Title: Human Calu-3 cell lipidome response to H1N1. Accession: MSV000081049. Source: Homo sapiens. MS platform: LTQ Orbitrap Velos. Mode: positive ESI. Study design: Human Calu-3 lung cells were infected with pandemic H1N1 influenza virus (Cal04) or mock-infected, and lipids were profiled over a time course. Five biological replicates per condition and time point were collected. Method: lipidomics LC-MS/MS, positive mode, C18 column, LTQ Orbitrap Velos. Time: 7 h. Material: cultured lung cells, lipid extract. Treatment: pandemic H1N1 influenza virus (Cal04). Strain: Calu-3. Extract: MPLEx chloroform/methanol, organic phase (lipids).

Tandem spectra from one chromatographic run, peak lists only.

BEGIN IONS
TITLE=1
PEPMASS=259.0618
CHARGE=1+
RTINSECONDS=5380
241.0367 100
217.0893 43
199.2402 38
215.0634 23
198.1336 16
242.2725 15
159.1129 12
231.2084 12
224.1640 11
185.1886 10
223.1871 9
183.0703 9
156.8461 8
147.1058 8
189.1035 8
171.1060 6
135.1051 5
145.0095 5
244.1082 4
174.1146 4
END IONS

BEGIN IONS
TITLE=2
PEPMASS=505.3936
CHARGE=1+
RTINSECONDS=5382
488.5021 100
496.7427 57
445.2448 57
447.3516 50
461.8904 24
486.8671 22
420.1388 21
446.3291 17
469.4444 17
462.7021 16
448.4249 14
364.0143 13
470.5599 12
379.1088 12
433.2955 11
431.3260 11
265.1858 11
422.3405 10
389.2376 9
423.1241 9
399.3526 9
497.4420 9
END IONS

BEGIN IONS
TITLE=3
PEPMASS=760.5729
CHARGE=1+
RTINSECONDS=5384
184.0291 100
743.6998 11
742.1835 10
547.3791 10
743.0035 8
700.3906 6
505.2717 4
283.0449 4
END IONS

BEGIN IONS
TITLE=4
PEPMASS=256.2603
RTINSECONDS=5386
238.1523 100
239.1076 63
198.0833 28
214.0758 26
196.0582 25
220.1796 17
178.9560 14
256.2563 12
182.0121 9
171.0859 9
200.0815 7
193.0192 6
196.9858 6
185.0008 4
157.1131 4
END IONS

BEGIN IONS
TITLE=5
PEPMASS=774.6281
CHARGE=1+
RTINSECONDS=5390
183.9824 100
756.7601 27
731.6307 17
633.6930 11
714.5339 8
757.7625 7
765.7740 6
738.7118 6
518.3539 6
493.3458 5
592.3989 5
651.6901 5
724.4274 5
689.1730 5
END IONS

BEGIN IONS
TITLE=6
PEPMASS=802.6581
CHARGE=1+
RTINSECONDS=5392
183.9982 100
784.6954 10
742.1857 7
785.7159 5
545.5552 5
560.5785 5
546.5840 5
574.5417 5
559.8060 5
758.7517 4
699.3259 4
760.3885 4
END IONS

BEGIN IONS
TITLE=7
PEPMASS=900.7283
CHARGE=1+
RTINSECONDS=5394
841.5929 100
883.8010 91
184.0736 61
882.7015 60
601.6790 39
603.6493 24
599.7081 15
621.6445 14
754.6785 12
842.3525 12
718.2402 10
782.8159 10
636.5330 9
868.4830 8
840.2899 8
857.3479 8
492.7014 8
770.5231 7
715.6007 7
783.7687 7
878.8096 7
862.5629 7
END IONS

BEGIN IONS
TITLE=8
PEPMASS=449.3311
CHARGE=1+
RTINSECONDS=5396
224.9757 100
266.9819 90
179.0245 60
304.9389 49
95.0845 36
109.0993 35
137.9992 34
391.2204 33
123.1147 26
266.0638 23
206.9649 23
92.9690 21
195.0217 21
196.8972 20
278.2082 19
329.7130 19
376.9567 18
END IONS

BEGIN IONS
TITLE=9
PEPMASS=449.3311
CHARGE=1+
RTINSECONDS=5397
431.3512 100
389.2782 82
391.1004 56
406.3902 24
291.1909 21
290.2963 19
432.2325 15
141.1426 14
405.3603 12
392.3982 11
413.4097 11
407.3528 11
319.2682 11
308.2704 9
179.0015 9
183.1339 9
361.2521 8
403.2601 8
309.2976 7
261.0759 7
307.2897 7
325.0281 6
END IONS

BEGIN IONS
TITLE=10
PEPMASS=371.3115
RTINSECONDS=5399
195.0332 100
111.0425 63
129.0528 47
285.0056 30
101.0585 26
116.9663 26
104.9909 20
133.0843 18
371.3149 16
268.2594 14
355.0656 12
285.9025 11
268.9474 10
147.0633 8
106.0848 8
266.9962 6
149.0426 5
329.0786 5
310.2786 5
310.9905 4
328.8947 4
END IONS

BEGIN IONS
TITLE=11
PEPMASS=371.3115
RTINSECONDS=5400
259.1731 100
355.0714 57
241.1175 27
129.0755 22
353.2170 22
146.9962 19
354.2293 6
311.1256 5
110.9800 4
END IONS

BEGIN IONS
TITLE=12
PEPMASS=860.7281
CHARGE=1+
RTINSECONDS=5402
184.0644 100
842.6791 48
801.6305 44
185.0993 27
843.6245 18
800.5131 17
824.8516 15
775.1134 14
855.0879 12
601.3595 11
771.8893 10
773.6350 10
825.7251 9
686.6270 9
785.1537 9
589.5082 8
802.3684 8
604.3400 8
820.1443 8
788.5548 7
676.0591 7
797.5524 6
END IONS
